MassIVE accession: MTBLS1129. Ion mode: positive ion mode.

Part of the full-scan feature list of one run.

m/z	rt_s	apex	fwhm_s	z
488.649	219	7.8e3	3	-
177.953	219	6.1e3	33	-
731.458	220	7.8e4	2	2
493.649	220	6.7e4	2	3
495.304	220	5.6e4	2	3
142.976	220	4.0e4	126	-
198.185	220	3.9e4	208	-
733.934	220	3.4e4	2	2
488.308	220	1.9e4	2	3
489.627	220	1.6e4	2	3
218.151	220	7.2e3	25	-
496.600	220	6.8e3	2	-
722.946	220	6.8e3	2	2
703.573	220	5.7e3	22	-
508.327	221	8.0e4	2	3
509.975	221	6.5e4	2	3
753.470	221	6.3e4	2	2
755.949	221	3.2e4	2	2
502.651	221	2.8e4	2	3
737.404	221	2.3e4	3	-
884.881	221	1.7e4	3	-
504.301	221	1.5e4	2	3
511.964	221	1.4e4	1	-
764.420	221	7.1e3	2	-
743.727	221	5.9e3	3	-
884.677	221	2.1e4	2	-
737.236	221	1.9e4	2	3
884.480	221	1.6e4	3	1
885.080	221	1.3e4	3	-
509.624	221	1.0e4	3	-
758.425	221	1.0e4	2	2
530.636	221	7.3e3	2	3
737.070	221	7.1e3	3	1
511.274	221	6.4e3	2	-
491.295	221	6.3e3	2	3
737.736	221	1.4e4	2	-
369.104	221	1.1e4	2	1
884.275	221	6.4e3	2	-
524.655	222	6.6e4	2	3
255.942	222	1.5e4	2	-
775.483	222	5.8e4	2	2
777.958	222	3.1e4	2	2
517.326	222	2.6e4	2	3
518.975	222	1.5e4	2	3
524.299	222	1.2e4	2	-
780.437	222	1.1e4	2	2
545.312	222	6.9e3	3	-
505.973	222	5.7e3	2	3
525.953	222	6.2e3	2	-
539.326	223	8.9e4	2	3
532.004	223	2.9e4	2	3
802.452	223	9.7e3	2	2
540.630	223	7.2e3	2	-
520.648	223	6.4e3	2	3
797.495	223	5.2e4	2	2
799.973	223	2.7e4	2	2
533.656	223	1.5e4	2	3
538.973	223	1.1e4	2	-
559.992	223	7.7e3	2	-
542.633	223	6.3e3	2	-
595.346	224	1.1e4	2	1
156.041	224	1.1e4	127	-
824.468	224	9.5e3	3	2
535.323	224	8.1e3	2	3
819.507	224	5.1e4	2	2
546.679	224	2.8e4	2	3
821.985	224	2.8e4	2	-
555.992	224	2.4e4	1	-
548.326	224	1.3e4	2	-
553.654	224	1.0e4	2	-
556.325	224	9.5e3	1	-
231.907	224	7.3e3	3	-
557.310	224	7.1e3	2	-
555.303	224	6.5e3	2	-
548.997	224	6.3e3	2	-
574.666	225	9.1e3	2	3
255.945	225	1.4e4	8	-
337.225	225	6.6e3	2	-
841.523	225	4.8e4	2	2
561.353	225	2.7e4	2	3
844.002	225	2.5e4	2	2
570.669	225	2.4e4	1	-
563.002	225	1.3e4	2	3
568.324	225	1.0e4	2	-
846.479	225	9.1e3	2	2
197.172	225	1.2e4	206	-
589.338	225	8.3e3	2	3
577.681	226	1.2e4	2	3
749.964	226	8.6e3	2	-
749.764	226	7.3e3	2	-
750.162	226	6.6e3	2	-
863.537	226	4.6e4	2	2
576.030	226	2.6e4	2	3
866.013	226	2.4e4	2	2
868.489	226	9.1e3	2	2
583.001	226	8.8e3	2	-
564.677	226	8.1e3	2	3
442.024	226	7.5e3	2	-
946.501	226	7.1e3	3	-
946.697	226	6.6e3	3	-
588.681	226	5.8e3	2	-
789.266	226	5.8e3	2	-
788.750	226	5.7e3	3	-
761.913	226	5.2e4	2	-
914.099	226	4.6e4	3	1
914.297	226	4.4e4	2	-
761.744	226	3.8e4	2	3
913.891	226	3.5e4	2	1
762.250	226	3.0e4	3	-
914.495	226	2.9e4	2	-
914.693	226	1.5e4	3	-
913.691	226	1.4e4	2	-
585.681	226	1.2e4	2	-
768.240	226	1.2e4	2	-
768.072	226	9.5e3	3	3
921.679	226	8.7e3	3	-
921.885	226	8.4e3	2	-
768.570	226	8.4e3	2	-
921.476	226	7.2e3	3	-
604.013	226	6.8e3	2	3
922.085	226	6.7e3	3	-
788.920	226	6.7e3	2	-
761.582	227	2.1e4	3	1
453.027	227	1.3e4	2	-
453.279	227	1.0e4	2	-
448.776	227	8.4e3	2	-
454.003	227	6.6e3	2	-
447.538	227	5.8e3	2	-
598.032	227	9.1e4	2	3
885.548	227	4.3e4	2	2
590.702	227	2.6e4	2	3
888.025	227	2.5e4	2	2
592.351	227	1.2e4	2	3
890.502	227	9.6e3	2	2
454.264	227	9.1e3	2	-
579.685	227	7.1e3	2	-
452.767	227	6.8e3	2	-
618.690	227	6.1e3	2	-
599.690	227	3.0e4	3	-
612.708	228	8.2e4	2	3
907.560	228	4.3e4	2	2
605.379	228	2.3e4	2	3
910.038	228	2.3e4	2	2
459.776	228	1.5e4	2	-
460.030	228	1.1e4	2	-
912.515	228	1.1e4	2	2
462.800	228	1.0e4	2	2
385.147	228	1.0e4	2	-
458.542	228	9.9e3	2	2
458.794	228	9.2e3	2	-
463.054	228	8.5e3	2	-
463.774	228	8.2e3	2	-
82.014	228	7.6e3	125	-
465.010	228	7.1e3	1	-
612.349	228	6.1e3	2	-
460.284	228	5.8e3	2	-
464.035	228	2.0e4	2	2
464.289	228	1.4e4	3	-
607.029	228	9.0e3	2	3
594.026	228	6.8e3	2	3
283.106	228	5.2e4	2	1
627.381	229	8.1e4	2	3
929.574	229	4.0e4	2	2
475.043	229	2.8e4	2	2
932.051	229	2.6e4	2	2
629.034	229	2.5e4	1	-
475.294	229	2.5e4	2	-
473.806	229	1.8e4	2	2
474.057	229	1.7e4	2	-
476.282	229	1.7e4	1	-
470.786	229	1.6e4	2	2
476.532	229	1.5e4	2	-
469.550	229	1.4e4	2	2
471.039	229	1.4e4	2	-
934.527	229	9.7e3	2	2
622.041	229	8.9e3	2	-
474.780	229	8.3e3	2	-
476.016	229	7.7e3	2	-
608.704	229	7.1e3	2	-
631.016	229	6.6e3	2	-
632.705	229	6.6e3	2	3
491.777	229	6.6e3	1	-
630.693	229	6.3e3	2	-
470.519	229	6.1e3	2	-
620.053	229	2.0e4	2	3
469.797	229	1.3e4	2	-
476.793	229	6.6e3	1	-
477.523	229	6.5e3	2	2
472.281	229	5.7e3	2	-
480.553	229	1.8e4	2	2
480.805	229	1.6e4	3	-
956.539	229	8.6e3	2	2
486.801	229	6.9e3	2	-
732.550	229	6.0e3	11	-
642.055	230	7.3e4	2	3
486.049	230	4.1e4	2	2
951.588	230	3.8e4	2	2
486.302	230	3.7e4	2	-
484.814	230	3.0e4	2	2
485.066	230	3.0e4	2	-
643.714	230	2.3e4	2	3
954.062	230	2.2e4	2	2
634.730	230	2.0e4	2	3
481.791	230	2.0e4	2	2
758.567	230	1.8e4	17	-
482.043	230	1.7e4	2	1
485.788	230	1.0e4	2	-
487.025	230	1.0e4	1	-
844.253	230	8.0e3	2	-
398.762	230	7.8e3	18	-
636.383	230	7.3e3	2	3
844.051	230	6.8e3	2	-
844.448	230	6.7e3	2	-
623.712	230	6.6e3	2	-
645.364	230	6.4e3	3	-
496.791	230	7.9e3	2	-
488.778	230	7.7e3	3	-
497.812	230	6.9e3	2	-
488.526	230	6.6e3	2	2
656.731	230	6.8e4	2	3
497.056	230	5.1e4	2	2
497.311	230	4.6e4	2	-
496.070	230	3.9e4	2	-
495.823	230	3.8e4	3	2
973.602	230	3.2e4	2	2
498.543	230	2.3e4	1	-
491.814	230	2.1e4	2	-
976.081	230	2.0e4	2	2
491.567	230	1.9e4	2	-
649.402	230	1.6e4	2	3
978.563	230	9.6e3	2	2
644.389	230	9.2e3	3	-
498.031	230	9.1e3	2	-
496.572	230	8.0e3	2	-
651.054	230	7.2e3	2	3
512.801	230	6.7e3	2	-
492.803	230	2.1e4	2	2
658.729	230	2.0e4	2	-
491.560	230	2.0e4	2	2
493.050	230	1.8e4	2	-
659.059	230	1.0e4	2	-
499.534	230	7.5e3	2	2
492.531	230	6.5e3	2	-
499.782	230	6.2e3	2	1
660.032	230	5.8e3	2	3
503.804	231	1.8e4	3	2
494.296	231	9.3e3	3	-
507.799	231	8.6e3	2	-
759.570	231	8.3e3	22	-
671.410	231	6.4e4	2	3
508.313	231	5.5e4	2	-
508.064	231	5.5e4	2	2
507.078	231	5.0e4	2	-
506.829	231	4.9e4	2	2
995.615	231	3.2e4	2	2
502.820	231	2.5e4	2	-
502.571	231	2.2e4	1	2
504.059	231	2.0e4	2	-
998.093	231	2.0e4	2	2
507.576	231	9.2e3	2	-
508.817	231	9.2e3	2	-
510.539	231	8.7e3	2	2
525.046	231	8.5e3	2	-
509.038	231	8.2e3	2	-
523.558	231	7.9e3	1	-
665.729	231	6.5e3	2	3
674.713	231	6.3e3	2	3
130.966	231	2.5e4	127	-
673.069	231	1.8e4	2	-
664.080	231	1.4e4	2	3
673.736	231	1.1e4	2	-
505.302	231	8.3e3	1	-
787.597	231	5.7e3	6	-
684.431	232	8.9e4	2	3
519.069	232	6.6e4	2	2
518.084	232	6.3e4	2	-
519.319	232	6.3e4	2	-
686.081	232	5.5e4	2	3
517.833	232	5.5e4	2	2
513.576	232	2.4e4	2	2
514.815	232	2.0e4	2	2
515.064	232	1.9e4	2	-
519.823	232	1.3e4	2	-
518.585	232	1.3e4	2	-
679.420	232	9.9e3	3	-
518.810	232	8.9e3	1	-
521.550	232	8.6e3	2	2
514.542	232	6.2e3	2	-
680.400	232	6.0e3	2	-
689.394	232	5.9e3	3	-
520.563	232	3.0e4	1	-
513.826	232	2.2e4	2	-
687.744	232	1.9e4	2	1
688.408	232	9.6e3	2	-
534.566	232	8.8e3	2	2
520.043	232	8.7e3	2	-
521.796	232	7.6e3	3	-
236.999	232	6.8e3	13	-
689.384	232	6.3e3	2	3
525.549	232	6.2e3	2	-
526.068	232	1.8e4	2	-
530.826	232	1.6e4	2	-
532.070	232	7.0e3	1	-
529.092	233	7.7e4	2	-
530.326	233	7.5e4	2	-
699.108	233	7.5e4	2	3
530.079	233	7.0e4	2	2
528.838	233	6.7e4	2	2
700.758	233	5.2e4	2	3
531.570	233	3.7e4	2	-
531.316	233	3.5e4	1	-
524.834	233	2.5e4	2	-
524.583	233	2.4e4	2	2
525.820	233	2.0e4	2	2
702.748	233	1.7e4	3	-
700.108	233	1.7e4	2	-
255.942	233	1.4e4	4	-
529.591	233	1.4e4	2	-
693.429	233	1.1e4	2	3
532.552	233	1.0e4	2	2
545.817	233	9.4e3	2	-
545.571	233	9.0e3	2	-
532.802	233	9.0e3	2	1
703.079	233	8.1e3	2	-
694.109	233	7.8e3	2	-
535.835	233	2.4e4	3	-
529.816	233	8.0e3	2	-
531.046	233	6.7e3	3	-
541.334	233	9.2e4	2	-
540.096	233	8.5e4	2	-
541.086	233	8.4e4	2	-
539.849	233	7.4e4	2	2
713.780	233	6.7e4	2	3
715.432	233	4.6e4	2	3
535.588	233	2.6e4	2	2
542.829	233	2.3e4	2	-
537.076	233	2.1e4	2	-
536.830	233	2.0e4	3	2
540.600	233	1.8e4	2	-
541.838	233	1.6e4	2	-
717.087	233	1.5e4	2	3
556.578	233	1.1e4	2	-
556.829	233	9.2e3	2	-
708.111	233	8.8e3	2	3
542.057	233	8.6e3	2	-
784.581	233	7.1e3	18	-
536.554	233	6.5e3	3	-
558.319	233	5.6e3	1	-
541.581	234	4.8e4	2	-
543.811	234	1.2e4	2	-
543.559	234	1.1e4	2	2
61.007	234	6.5e3	84	-
547.559	234	6.1e3	3	-
551.103	234	8.8e4	2	-
552.089	234	8.2e4	2	2
550.852	234	7.1e4	2	2
728.462	234	6.0e4	2	3
730.107	234	4.3e4	2	3
553.831	234	2.5e4	2	-
551.605	234	2.0e4	2	-
552.841	234	2.0e4	2	-
547.830	234	1.9e4	2	2
569.073	234	1.0e4	1	-
567.584	234	9.9e3	2	2
567.837	234	9.8e3	1	-
722.781	234	9.0e3	2	1
723.126	234	8.1e3	3	-
547.348	234	7.0e3	2	-
557.317	234	6.8e3	1	-
553.583	234	4.1e4	2	-
546.593	234	2.3e4	2	2
548.084	234	2.0e4	2	-
732.099	234	1.5e4	2	-
554.567	234	1.2e4	2	2
538.329	234	1.0e4	2	-
554.814	234	1.0e4	2	2
553.063	234	9.0e3	2	-
732.421	234	8.3e3	2	-
538.082	234	7.4e3	1	-
723.447	234	7.2e3	3	-
733.410	234	6.0e3	2	3
557.852	235	2.4e4	2	-
562.611	235	2.3e4	2	-
563.848	235	2.2e4	2	-
557.602	235	2.0e4	2	2
578.593	235	1.1e4	2	-
564.072	235	8.6e3	2	-
558.568	235	6.9e3	3	-
549.583	235	6.6e3	2	-
563.096	235	8.8e4	2	2
561.858	235	7.6e4	2	2
743.130	235	5.4e4	2	3
564.589	235	4.5e4	2	-
564.340	235	4.0e4	2	2
744.785	235	3.8e4	2	3
559.090	235	1.8e4	2	-
558.837	235	1.7e4	2	2
746.433	235	1.3e4	2	3
565.823	235	1.3e4	2	-
565.573	235	1.2e4	2	2
